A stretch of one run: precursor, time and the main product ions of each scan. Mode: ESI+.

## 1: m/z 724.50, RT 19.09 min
HIGH, above 50% of base peak:
701.3799 / 702.4984 / 704.5118 / 708.4819 / 709.4534 / 714.3112 / 719.3870
MID, 10-50%:
227.2008 / 703.5626 / 705.4116 / 707.3371 / 707.4581 / 709.3563 / 710.4191 / 711.4082 / 713.3177 / 716.5049 / 720.4820

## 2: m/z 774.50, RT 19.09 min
HIGH, above 50% of base peak:
753.4641 / 758.2266 / 760.2382
MID, 10-50%:
562.3294 / 688.5178 / 752.5188 / 756.3887 / 759.2307 / 760.4245 / 760.6021 / 761.2257 / 761.3950 / 762.5275 / 765.4202 / 766.5230 / 767.4552 / 768.4470 / 772.4756

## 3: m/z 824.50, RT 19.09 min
HIGH, above 50% of base peak:
562.3336 / 801.4998 / 803.4017 / 804.5373 / 808.4672 / 810.5659 / 811.4780 / 812.4921 / 812.6115 / 813.4675 / 814.4639 / 814.5914 / 817.4375 / 820.5792
MID, 10-50%:
805.3779 / 806.6031 / 807.4279 / 816.5801

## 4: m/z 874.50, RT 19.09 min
HIGH, above 50% of base peak:
854.5665 / 855.4520 / 855.5500 / 856.4908 / 863.5916 / 864.4814 / 868.5325 / 869.5613 / 870.5662 / 872.4623
MID, 10-50%:
604.4879 / 736.3995 / 859.5474 / 861.3785 / 862.6008 / 864.5231 / 869.0483 / 871.5230

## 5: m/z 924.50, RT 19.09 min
HIGH, above 50% of base peak:
909.4421 / 919.5417 / 920.5358 / 921.5339 / 922.0093
MID, 10-50%:
562.3203 / 752.3150 / 752.3640 / 866.3165 / 903.5275 / 905.5853 / 906.2843 / 907.2548 / 908.2306 / 914.2543 / 914.5407 / 916.4479 / 918.4018

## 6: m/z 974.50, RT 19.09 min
HIGH, above 50% of base peak:
562.3311 / 952.5685 / 957.4883 / 958.1566 / 960.1675 / 963.5632 / 964.5666 / 966.6282 / 969.5956 / 972.1643
MID, 10-50%:
546.3600 / 636.3864 / 902.1948 / 954.7804 / 959.6185 / 960.6121 / 962.1559 / 968.6387

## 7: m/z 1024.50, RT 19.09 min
HIGH, above 50% of base peak:
562.3349 / 1003.5952 / 1007.5824 / 1009.5883 / 1010.6321 / 1011.5990 / 1012.5900 / 1013.6670 / 1016.6843 / 1020.5079
MID, 10-50%:
976.1237 / 1002.4815 / 1006.6236 / 1008.5275 / 1008.5958 / 1010.1462 / 1018.6252 / 1022.6497

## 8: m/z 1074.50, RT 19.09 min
HIGH, above 50% of base peak:
1051.6161 / 1052.6334
MID, 10-50%:
562.3236 / 796.2932 / 810.2863 / 1053.5742 / 1053.6178 / 1054.6115 / 1055.5319 / 1055.5898 / 1056.5399 / 1062.5941 / 1064.2194 / 1065.5823 / 1066.6859 / 1068.6835 / 1071.5182 / 1072.5708

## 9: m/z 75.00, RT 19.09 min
HIGH, above 50% of base peak:
59.0500
MID, 10-50%:
53.0041 / 60.0500 / 69.0444
LOW, below 10%:
53.0382 / 55.0541 / 58.0655 / 58.8749 / 60.0810 / 61.0296 / 70.0659 / 72.0804

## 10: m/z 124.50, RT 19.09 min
HIGH, above 50% of base peak:
59.0480 / 118.0848
MID, 10-50%:
55.0525 / 58.0647 / 59.0723 / 65.0378 / 72.0805 / 73.0626 / 91.0531 / 92.0482 / 93.0585 / 108.0765 / 109.0724 / 114.0902 / 119.0869 / 120.0787 / 121.0272 / 122.0925

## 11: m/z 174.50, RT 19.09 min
HIGH, above 50% of base peak:
149.0214 / 158.1533
MID, 10-50%:
73.0642 / 77.0373 / 102.0909 / 105.0668 / 117.0662 / 130.0656 / 135.0420 / 135.0999 / 153.0777 / 156.0798 / 157.0911 / 158.0975 / 162.1113 / 163.1187 / 170.0980 / 172.1126

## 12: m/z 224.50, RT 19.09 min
HIGH, above 50% of base peak:
149.0244 / 205.1594
MID, 10-50%:
77.0395 / 93.0709 / 129.0704 / 141.0006 / 145.1014 / 148.0812 / 159.0673 / 165.0604 / 177.0569 / 177.1301 / 203.1467 / 204.1420 / 206.1624 / 207.1703 / 219.1741 / 220.1813

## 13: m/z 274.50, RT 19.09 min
HIGH, above 50% of base peak:
149.0244
LOW, below 10%:
121.0288 / 150.0284 / 205.0863 / 256.2997

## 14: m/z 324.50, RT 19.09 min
HIGH, above 50% of base peak:
91.0541 / 240.2692 / 279.2302 / 304.2984 / 319.2237
MID, 10-50%:
58.0647 / 112.8945 / 147.0790 / 163.0733 / 241.2719 / 280.2332 / 281.2457 / 295.2315 / 297.2410 / 305.2538 / 313.2371 / 320.2281 / 321.2334

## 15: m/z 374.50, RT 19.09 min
HIGH, above 50% of base peak:
149.0224 / 163.0750 / 299.1620 / 365.2971
MID, 10-50%:
161.1314 / 199.0736 / 221.1503 / 279.2338 / 305.2466 / 317.2479 / 335.2580 / 341.2625 / 353.2662 / 355.0712 / 355.2838 / 363.2462 / 367.2356 / 369.2393

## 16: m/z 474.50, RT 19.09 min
HIGH, above 50% of base peak:
341.0199 / 445.1156 / 445.3330 / 447.3444 / 457.2347 / 459.3043 / 461.3244 / 463.3385 / 465.3508
MID, 10-50%:
147.0673 / 342.0202 / 401.3011 / 417.3036 / 419.3114 / 429.0885 / 435.3109 / 457.2947 / 465.2555

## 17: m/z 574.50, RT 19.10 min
HIGH, above 50% of base peak:
562.3279 / 563.3353
MID, 10-50%:
503.2513 / 555.3492 / 559.3963 / 561.3148 / 563.2197 / 564.3351 / 565.3428 / 569.3145 / 571.3233
LOW, below 10%:
504.2561 / 517.3893 / 558.3121 / 560.3171 / 560.3934 / 567.3467 / 572.3403

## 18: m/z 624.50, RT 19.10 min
HIGH, above 50% of base peak:
355.0680 / 610.1830 / 611.1826
MID, 10-50%:
221.0833 / 281.0490 / 356.0701 / 562.3234 / 603.3770 / 605.3517 / 607.3670 / 609.3674 / 611.3408 / 612.1798 / 613.1794 / 616.1829 / 619.3861 / 620.4086 / 621.3933

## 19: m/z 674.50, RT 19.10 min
HIGH, above 50% of base peak:
165.0926 / 429.0919 / 443.3561 / 461.3602 / 654.4214 / 655.4208 / 659.3719 / 664.4529
MID, 10-50%:
341.0148 / 430.0964 / 652.4562 / 661.4016 / 662.4401 / 663.4137 / 665.3986 / 668.4241 / 669.3422 / 672.3760

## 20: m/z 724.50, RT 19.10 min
HIGH, above 50% of base peak:
701.4078 / 702.4949 / 707.3860 / 708.5125 / 709.4587 / 713.3264 / 714.4078
MID, 10-50%:
227.2034 / 703.3497 / 703.5151 / 704.5163 / 705.3983 / 708.5619 / 711.3500 / 715.3204 / 716.4730 / 717.4045 / 721.5345

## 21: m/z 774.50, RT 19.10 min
HIGH, above 50% of base peak:
753.4827 / 758.2333 / 759.2424 / 760.2249 / 762.2385 / 762.5582 / 763.4263 / 767.4772 / 768.4735
MID, 10-50%:
562.3482 / 750.4891 / 752.4951 / 758.5762 / 760.4573 / 762.4032 / 766.4636 / 766.5437 / 769.4742

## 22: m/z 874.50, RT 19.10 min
HIGH, above 50% of base peak:
562.3246 / 658.4427 / 854.5661 / 855.5204 / 856.5520 / 859.4705 / 864.6542 / 872.5040
MID, 10-50%:
602.4612 / 788.3433 / 852.5517 / 855.3002 / 858.5206 / 861.5219 / 862.5002 / 865.6121 / 868.5074 / 869.5498

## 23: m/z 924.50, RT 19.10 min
HIGH, above 50% of base peak:
922.0238
MID, 10-50%:
562.3274 / 563.2136 / 563.3251 / 694.3834 / 810.2895 / 902.5442 / 904.3622 / 904.5905 / 905.4971 / 906.2440 / 906.5402 / 909.3712 / 910.2695 / 912.5718 / 919.5733 / 920.5269 / 921.5026

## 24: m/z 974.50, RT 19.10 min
HIGH, above 50% of base peak:
562.3248 / 900.1727 / 906.2517 / 954.4292 / 960.5892 / 963.4495 / 963.5306 / 963.5786 / 964.5598 / 965.5916 / 966.2912
MID, 10-50%:
534.3198 / 561.2492 / 752.3457 / 952.5656 / 959.3815 / 972.1572 / 972.6719

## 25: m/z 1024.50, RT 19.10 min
HIGH, above 50% of base peak:
562.3337 / 564.3245 / 1002.5468 / 1007.5928 / 1008.5396 / 1018.5853 / 1019.4869
MID, 10-50%:
519.2953 / 563.3300 / 1003.4977 / 1006.6502 / 1007.4606 / 1008.5889 / 1008.7025 / 1010.5522 / 1012.8062 / 1014.7120 / 1015.3191

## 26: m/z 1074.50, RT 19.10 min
HIGH, above 50% of base peak:
1051.6061 / 1052.6149
MID, 10-50%:
562.3358 / 946.2037 / 1050.6226 / 1053.6388 / 1056.6460 / 1056.9215 / 1057.5873 / 1059.4807 / 1059.6941 / 1060.7816 / 1061.3379 / 1068.4122 / 1068.4769 / 1071.5060 / 1071.5676 / 1072.5374

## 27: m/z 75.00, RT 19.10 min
HIGH, above 50% of base peak:
59.0497
MID, 10-50%:
53.0023 / 61.0315 / 69.0449
LOW, below 10%:
51.0225 / 53.0382 / 54.0352 / 60.0481 / 60.0814 / 65.0354 / 70.0663 / 72.0818 / 73.0666

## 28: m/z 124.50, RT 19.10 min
HIGH, above 50% of base peak:
58.0651 / 59.0486 / 118.0865
MID, 10-50%:
59.0729 / 65.0384 / 72.0814 / 73.0651 / 77.0386 / 79.0527 / 91.0558 / 106.0669 / 108.0788 / 109.0129 / 114.0923 / 121.0292 / 121.0846 / 122.0966
LOW, below 10%:
80.0487

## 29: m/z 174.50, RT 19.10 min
HIGH, above 50% of base peak:
149.0253 / 158.1556
MID, 10-50%:
59.0496 / 73.0647 / 91.0542 / 105.0716 / 111.0809 / 128.0616 / 133.0646 / 135.0450 / 135.1063 / 150.0295 / 152.1417 / 159.0861 / 159.1584 / 162.1154 / 163.0393 / 170.0979

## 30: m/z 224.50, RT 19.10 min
HIGH, above 50% of base peak:
149.0231 / 205.1603
MID, 10-50%:
55.0537 / 69.0708 / 77.0373 / 91.0529 / 93.0689 / 121.0269 / 129.0677 / 145.1019 / 159.0658 / 173.0808 / 206.1618 / 207.0324 / 207.1647 / 209.0956 / 217.1066 / 220.1811

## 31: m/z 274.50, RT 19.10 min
HIGH, above 50% of base peak:
149.0242
MID, 10-50%:
150.0279
LOW, below 10%:
57.0693 / 201.0478 / 205.0865 / 256.2990 / 270.2791

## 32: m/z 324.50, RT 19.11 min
HIGH, above 50% of base peak:
91.0536 / 240.2689 / 279.2296 / 304.2994 / 319.2241
MID, 10-50%:
58.0643 / 112.8943 / 147.0794 / 163.0750 / 241.2690 / 280.2345 / 295.2282 / 297.2410 / 301.1384 / 313.2347 / 313.2760 / 317.1061 / 320.2295

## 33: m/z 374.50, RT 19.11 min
HIGH, above 50% of base peak:
149.0237 / 163.0745 / 365.3032
MID, 10-50%:
129.0549 / 161.1321 / 221.1525 / 279.2300 / 299.1639 / 305.2499 / 317.2468 / 335.2674 / 353.2633 / 355.0735 / 355.2776 / 358.2432 / 363.2509 / 367.2268 / 369.2380

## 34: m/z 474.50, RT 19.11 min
HIGH, above 50% of base peak:
341.0235 / 445.1232 / 445.3291 / 447.3474 / 459.3019 / 461.3275 / 463.3361 / 465.3493
MID, 10-50%:
341.3078 / 387.3255 / 417.3029 / 427.3208 / 429.0902 / 429.3370 / 431.3289 / 455.2278 / 457.2411 / 464.3455

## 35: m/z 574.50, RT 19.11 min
HIGH, above 50% of base peak:
562.3271 / 563.3337
MID, 10-50%:
503.2538 / 555.3607 / 557.2698 / 557.3855 / 559.3948 / 561.3120 / 563.2139 / 564.3245 / 565.3387 / 571.3301 / 572.3452
LOW, below 10%:
517.3863 / 551.3881 / 558.3801 / 559.2836 / 570.3204

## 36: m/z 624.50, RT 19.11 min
HIGH, above 50% of base peak:
355.0669 / 610.1848 / 611.1827 / 612.1774
MID, 10-50%:
221.0814 / 356.0701 / 603.3611 / 604.3675 / 605.3940 / 607.3538 / 608.3785 / 609.3652 / 613.3342 / 614.3503 / 615.1865 / 616.1739 / 619.3898 / 620.4073

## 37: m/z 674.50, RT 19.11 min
HIGH, above 50% of base peak:
165.0927 / 429.0931 / 443.3548 / 461.3612 / 654.4216 / 655.4239 / 659.3913 / 665.4287
MID, 10-50%:
425.3476 / 462.3691 / 652.4589 / 653.3725 / 656.4235 / 660.3862 / 661.4092 / 662.4246 / 663.4212 / 664.4559

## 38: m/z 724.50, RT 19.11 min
HIGH, above 50% of base peak:
227.2009 / 701.3677 / 702.4657 / 706.5468 / 707.4600 / 708.4907 / 710.4055 / 713.3096 / 715.3392 / 715.4127 / 716.4716 / 717.2444 / 717.4615 / 718.5202 / 721.3936
MID, 10-50%:
702.2288 / 714.3240 / 718.3701

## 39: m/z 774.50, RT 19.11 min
HIGH, above 50% of base peak:
752.4932 / 758.2212 / 759.2247 / 760.2204
MID, 10-50%:
751.2696 / 753.4036 / 756.5562 / 758.3975 / 759.5009 / 761.3394 / 762.5562 / 763.4475 / 766.5335 / 767.4478 / 768.4226 / 768.5223 / 770.3285 / 771.4935

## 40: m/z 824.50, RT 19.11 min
HIGH, above 50% of base peak:
800.5282 / 804.5287 / 806.5438 / 807.4408 / 808.5155 / 810.5508 / 811.4541 / 812.5618 / 813.4714 / 817.4420 / 818.3477 / 820.3892 / 820.5646 / 821.5020 / 822.5116
MID, 10-50%:
801.5082 / 814.5583 / 819.5007

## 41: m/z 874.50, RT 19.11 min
HIGH, above 50% of base peak:
562.3240 / 680.3995 / 850.6339 / 853.4897 / 855.4984 / 856.5735 / 862.4979 / 869.5738 / 870.5583 / 871.5814
MID, 10-50%:
658.4564 / 704.4384 / 722.4464 / 852.5056 / 861.5249 / 868.3181 / 868.5916 / 872.4428

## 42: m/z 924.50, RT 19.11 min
HIGH, above 50% of base peak:
562.3356 / 902.5297 / 908.2590 / 910.4485 / 916.4805 / 919.5469 / 920.5493 / 921.5055 / 922.0220
MID, 10-50%:
676.4156 / 708.3549 / 750.3430 / 905.4993 / 906.2540 / 908.6096 / 914.6110 / 920.4701 / 922.5109

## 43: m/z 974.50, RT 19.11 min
HIGH, above 50% of base peak:
562.3217 / 954.5577 / 958.1542 / 960.6086 / 961.5799 / 963.6003 / 966.1208 / 970.6274 / 971.4880 / 972.1340
MID, 10-50%:
955.4182 / 958.6642 / 963.5182 / 965.5328 / 966.5533 / 968.2598 / 969.5109 / 972.4713

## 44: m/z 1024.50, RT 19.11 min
HIGH, above 50% of base peak:
1007.5955 / 1008.6024 / 1009.5859
MID, 10-50%:
546.3579 / 562.3279 / 1001.5701 / 1005.6016 / 1006.7237 / 1006.8330 / 1010.8297 / 1011.5265 / 1013.4865 / 1013.5762 / 1016.5220 / 1020.5719 / 1020.7823 / 1021.7969 / 1022.8400

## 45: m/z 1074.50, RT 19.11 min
HIGH, above 50% of base peak:
1051.6029
MID, 10-50%:
562.3177 / 1050.5861 / 1052.6282 / 1053.4801 / 1053.6112 / 1054.6248 / 1054.8564 / 1071.4882 / 1072.5304
LOW, below 10%:
944.1644 / 1050.9017 / 1052.2345 / 1052.5476 / 1059.2687 / 1062.5691 / 1062.7881 / 1065.9948

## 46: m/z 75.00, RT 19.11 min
HIGH, above 50% of base peak:
59.0478
MID, 10-50%:
53.0007 / 53.0378 / 61.0282 / 69.0430
LOW, below 10%:
60.0491 / 67.0515 / 70.0631

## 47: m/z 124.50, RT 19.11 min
HIGH, above 50% of base peak:
59.0493 / 118.0870
MID, 10-50%:
58.0652 / 59.0724 / 65.0396 / 70.0628 / 72.0819 / 73.0646 / 81.0691 / 91.0552 / 93.0559 / 108.0805 / 114.0905 / 117.0616 / 119.0838 / 121.0270 / 121.0863 / 122.0976

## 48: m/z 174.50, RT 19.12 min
HIGH, above 50% of base peak:
149.0241 / 158.1544
MID, 10-50%:
57.0704 / 59.0490 / 73.0652 / 77.0382 / 91.0548 / 93.0716 / 102.0908 / 105.0712 / 130.0796 / 133.0687 / 135.0439 / 157.0923 / 159.1603 / 161.0972 / 162.1173 / 171.1042

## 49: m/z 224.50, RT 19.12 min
HIGH, above 50% of base peak:
149.0223 / 205.1585
MID, 10-50%:
77.0395 / 93.0694 / 107.0831 / 129.0705 / 135.0765 / 145.0994 / 159.0676 / 165.0568 / 177.0555 / 189.1269 / 203.1417 / 206.1650 / 207.1694 / 214.0920 / 217.1089 / 220.1821

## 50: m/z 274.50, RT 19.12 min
HIGH, above 50% of base peak:
149.0216
MID, 10-50%:
150.0243 / 205.0854 / 256.2984
LOW, below 10%:
269.2482 / 270.2793

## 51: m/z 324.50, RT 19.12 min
HIGH, above 50% of base peak:
91.0537 / 240.2668 / 279.2318 / 319.2242
MID, 10-50%:
95.0833 / 112.8938 / 147.0809 / 147.1173 / 163.0769 / 241.2699 / 280.2343 / 281.2424 / 297.2437 / 301.1418 / 304.3003 / 313.2431 / 317.1105 / 320.2279

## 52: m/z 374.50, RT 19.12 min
HIGH, above 50% of base peak:
149.0240 / 163.0754 / 355.2746
MID, 10-50%:
199.0740 / 221.1542 / 257.2166 / 279.2319 / 299.1704 / 305.2515 / 317.2516 / 323.2644 / 329.2523 / 331.2651 / 335.2555 / 341.2596 / 347.2798 / 353.2632 / 355.0717

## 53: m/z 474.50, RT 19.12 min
HIGH, above 50% of base peak:
341.0141 / 445.3288 / 457.2488 / 459.3015 / 463.3367
MID, 10-50%:
387.3242 / 411.3182 / 429.0880 / 429.3365 / 445.1207 / 447.3405 / 451.3353 / 455.2179 / 461.3243 / 464.3391 / 465.3317 / 467.3287 / 471.2909

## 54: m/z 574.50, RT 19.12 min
HIGH, above 50% of base peak:
562.3251
MID, 10-50%:
503.2534 / 553.3641 / 557.2752 / 559.3889 / 561.3060 / 563.1965 / 563.3326 / 564.3250 / 565.3420 / 566.3500 / 569.3337 / 571.3177
LOW, below 10%:
555.2455 / 556.3846 / 558.3884 / 559.3366 / 560.3660

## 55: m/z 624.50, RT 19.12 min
HIGH, above 50% of base peak:
355.0737 / 610.1844 / 611.1797 / 612.1835
MID, 10-50%:
221.0854 / 356.0712 / 357.0706 / 562.3319 / 601.3712 / 603.3383 / 604.3826 / 605.3412 / 607.3566 / 609.3600 / 613.1888 / 616.1797 / 617.1854 / 621.3870

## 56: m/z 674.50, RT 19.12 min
HIGH, above 50% of base peak:
165.0901 / 443.3499 / 461.3675 / 652.4488 / 654.4261 / 665.4225
MID, 10-50%:
355.0686 / 429.0919 / 462.3671 / 653.3135 / 655.4184 / 657.3674 / 658.4875 / 659.3834 / 661.4154 / 662.4213 / 663.4275 / 664.4571

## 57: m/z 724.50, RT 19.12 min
HIGH, above 50% of base peak:
227.2019 / 701.3708 / 702.4953 / 705.4722 / 708.4680 / 709.4371 / 713.3130 / 715.3333
MID, 10-50%:
184.0731 / 562.3237 / 700.4388 / 703.3787 / 703.5061 / 711.3702 / 714.4657 / 715.4742 / 718.5353 / 719.3989

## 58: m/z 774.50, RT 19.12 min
HIGH, above 50% of base peak:
758.2261 / 759.2330 / 760.2293 / 762.5607 / 767.4585 / 768.4736
MID, 10-50%:
184.0737 / 281.0506 / 753.4765 / 753.5209 / 755.4548 / 756.3589 / 761.2101 / 763.4690 / 766.5398 / 769.4763 / 771.4291 / 772.3468

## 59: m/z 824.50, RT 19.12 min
HIGH, above 50% of base peak:
525.2471 / 546.3643 / 801.4216 / 806.5638 / 810.5480 / 811.4862 / 815.5562 / 819.5473
MID, 10-50%:
519.2396 / 541.2421 / 562.3347 / 811.5671 / 813.5251 / 819.1629 / 819.3812 / 821.4025 / 821.6067 / 822.4893

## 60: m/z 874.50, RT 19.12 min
HIGH, above 50% of base peak:
851.4802 / 854.5809 / 855.5594 / 862.6116 / 863.4675 / 865.4240
MID, 10-50%:
523.2806 / 562.3186 / 563.2166 / 586.4763 / 588.4817 / 676.4033 / 678.3973 / 857.4988 / 859.5098 / 866.5825 / 868.5677 / 869.5731

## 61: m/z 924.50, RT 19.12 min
HIGH, above 50% of base peak:
562.3304 / 903.5370 / 906.2809 / 915.4118 / 919.5533 / 921.5185 / 922.0197 / 922.5600
MID, 10-50%:
546.3464 / 900.5693 / 906.6191 / 907.5094 / 908.2585 / 911.4936 / 913.5373 / 913.6029 / 918.5499 / 920.5286

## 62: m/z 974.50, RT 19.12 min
HIGH, above 50% of base peak:
963.5516
MID, 10-50%:
535.2267 / 545.2812 / 546.3328 / 555.2357 / 562.3283 / 563.3415 / 824.2751 / 828.2175 / 914.1719 / 951.5768 / 957.5699 / 958.1535 / 964.5536 / 966.4995 / 967.5884 / 968.4619 / 968.6451

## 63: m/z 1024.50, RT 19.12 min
HIGH, above 50% of base peak:
1007.5958 / 1008.5914 / 1009.6077
MID, 10-50%:
546.3489 / 562.3244 / 958.1483 / 992.0951 / 999.4661 / 1003.6479 / 1004.2446 / 1006.5238 / 1007.4604 / 1009.5167 / 1010.5485 / 1010.6710 / 1012.7028 / 1013.6215 / 1014.5193

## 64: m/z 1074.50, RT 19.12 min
HIGH, above 50% of base peak:
1051.6180 / 1052.6278 / 1053.6329
MID, 10-50%:
562.3264 / 958.1526 / 1050.6207 / 1054.5885 / 1054.6779 / 1055.4747 / 1055.5924 / 1056.5889 / 1057.5552 / 1063.6826 / 1064.4553 / 1066.7511 / 1068.6677 / 1070.6907 / 1071.5135

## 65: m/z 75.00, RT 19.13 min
HIGH, above 50% of base peak:
59.0475
MID, 10-50%:
53.0003 / 69.0427
LOW, below 10%:
53.0366 / 55.0528 / 56.0486 / 58.8792 / 60.0481 / 60.0787 / 61.0277 / 65.0398 / 70.0658

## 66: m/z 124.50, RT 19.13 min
HIGH, above 50% of base peak:
58.0654 / 59.0495 / 118.0872
MID, 10-50%:
58.0387 / 59.0729 / 65.0398 / 72.0822 / 73.0645 / 77.0381 / 81.0684 / 91.0534 / 108.0814 / 109.0120 / 116.0703 / 119.0871 / 121.0303 / 121.0767 / 122.0976

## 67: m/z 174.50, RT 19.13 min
HIGH, above 50% of base peak:
158.1546
MID, 10-50%:
73.0636 / 89.0578 / 102.0907 / 135.0445 / 135.1020 / 145.0742 / 149.0223 / 150.0260 / 152.0656 / 153.0853 / 158.0961 / 159.0677 / 161.0990 / 162.1118 / 163.1234 / 171.1451 / 172.0976

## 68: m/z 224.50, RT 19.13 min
HIGH, above 50% of base peak:
149.0218 / 205.1572
MID, 10-50%:
91.0523 / 115.0526 / 119.0848 / 133.0982 / 143.0812 / 145.0968 / 155.0694 / 159.0625 / 171.1062 / 177.1256 / 206.1595 / 207.1585 / 214.0882 / 217.1073 / 219.1730 / 220.1775

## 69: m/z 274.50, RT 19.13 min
HIGH, above 50% of base peak:
149.0232
MID, 10-50%:
150.0267
LOW, below 10%:
201.0488 / 205.0858 / 256.3016

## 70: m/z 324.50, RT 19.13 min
HIGH, above 50% of base peak:
91.0538 / 240.2682 / 279.2343 / 304.3003 / 319.2248
MID, 10-50%:
58.0643 / 112.8961 / 133.1009 / 147.0819 / 163.0761 / 280.2364 / 281.2468 / 297.2430 / 305.2523 / 313.2766 / 314.2746 / 317.1149 / 320.2297

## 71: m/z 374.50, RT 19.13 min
HIGH, above 50% of base peak:
149.0237 / 163.0759
MID, 10-50%:
161.1339 / 221.1521 / 279.2339 / 299.1642 / 305.2519 / 317.2494 / 323.2612 / 329.2482 / 331.2647 / 353.2692 / 355.0677 / 355.2751 / 358.2444 / 359.2509 / 363.2540 / 365.2979

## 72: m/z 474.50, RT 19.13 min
HIGH, above 50% of base peak:
341.0188 / 429.0870 / 445.1170 / 445.3266 / 457.2876 / 459.3021 / 461.3169 / 463.3401
MID, 10-50%:
417.3046 / 419.3128 / 429.3326 / 435.3215 / 437.3300 / 447.3421 / 455.2379 / 457.2315 / 465.2596 / 465.3499

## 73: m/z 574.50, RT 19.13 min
HIGH, above 50% of base peak:
562.3285 / 563.3342
MID, 10-50%:
503.2567 / 553.3703 / 557.2651 / 559.3872 / 561.3107 / 563.2098 / 564.3298 / 565.3494 / 571.3295
LOW, below 10%:
552.3984 / 556.3563 / 557.3803 / 559.2861 / 567.3190 / 569.3146 / 572.3447

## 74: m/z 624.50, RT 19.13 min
HIGH, above 50% of base peak:
355.0722 / 610.1858 / 611.1880 / 612.1835
MID, 10-50%:
356.0703 / 357.0663 / 603.3997 / 604.3511 / 605.3450 / 607.3788 / 609.3587 / 613.1948 / 613.3448 / 614.1879 / 615.3721 / 616.1841 / 617.3654 / 619.3994

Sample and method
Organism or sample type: Homo sapiens
Instrument: TripleTOF 5600+
Run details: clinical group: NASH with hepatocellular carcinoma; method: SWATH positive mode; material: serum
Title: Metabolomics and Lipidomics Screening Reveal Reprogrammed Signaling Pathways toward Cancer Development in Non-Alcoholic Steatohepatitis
